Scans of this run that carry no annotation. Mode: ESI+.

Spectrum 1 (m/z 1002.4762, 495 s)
moz = { 86.097,91.929,125.000,184.074,185.076,1002.475 };
rel_int = { 230,97,131,999,42,199 };

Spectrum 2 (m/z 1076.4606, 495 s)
moz = { 86.097,98.985,125.000,184.074,185.078,198.089,1040.487 };
rel_int = { 233,42,145,999,57,37,59 };

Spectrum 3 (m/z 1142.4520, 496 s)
moz = { 86.097,91.933,98.985,125.000,184.074,185.077,198.089,1106.468,1142.455 };
rel_int = { 248,71,44,199,999,44,41,43,193 };

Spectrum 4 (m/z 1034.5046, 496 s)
moz = { 86.097,125.000,184.074,185.077,1034.502 };
rel_int = { 260,152,999,48,174 };

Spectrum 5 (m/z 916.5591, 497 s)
moz = { 71.074,86.097,125.000,184.074,185.077,848.557,880.577,916.559 };
rel_int = { 27,186,115,999,35,56,40,59 };

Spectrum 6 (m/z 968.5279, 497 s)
moz = { 86.097,125.000,184.074,185.077,932.536,968.518 };
rel_int = { 223,130,999,20,22,123 };

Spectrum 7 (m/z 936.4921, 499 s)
moz = { 86.097,91.930,125.000,184.074,185.077,936.497 };
rel_int = { 193,70,120,999,69,138 };

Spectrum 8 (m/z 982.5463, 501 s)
moz = { 86.097,125.000,184.074,185.077,982.551 };
rel_int = { 209,128,999,34,175 };

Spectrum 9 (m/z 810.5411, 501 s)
moz = { 60.082,86.097,91.930,125.000,184.074,185.077,810.543 };
rel_int = { 31,189,27,117,999,25,108 };

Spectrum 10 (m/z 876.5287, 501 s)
moz = { 86.097,91.928,125.000,184.074,185.076,876.530 };
rel_int = { 188,30,82,999,35,116 };

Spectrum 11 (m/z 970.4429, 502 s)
moz = { 71.074,86.097,125.000,184.074,185.077 };
rel_int = { 28,205,113,999,48 };

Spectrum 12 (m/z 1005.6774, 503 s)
moz = { 71.074,86.097,91.930,125.000,146.982,184.074,699.514,713.533,714.536,947.457 };
rel_int = { 65,381,59,140,138,999,59,372,165,98 };

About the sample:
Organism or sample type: Homo sapiens
Instrument: Q-Exactive
Preparation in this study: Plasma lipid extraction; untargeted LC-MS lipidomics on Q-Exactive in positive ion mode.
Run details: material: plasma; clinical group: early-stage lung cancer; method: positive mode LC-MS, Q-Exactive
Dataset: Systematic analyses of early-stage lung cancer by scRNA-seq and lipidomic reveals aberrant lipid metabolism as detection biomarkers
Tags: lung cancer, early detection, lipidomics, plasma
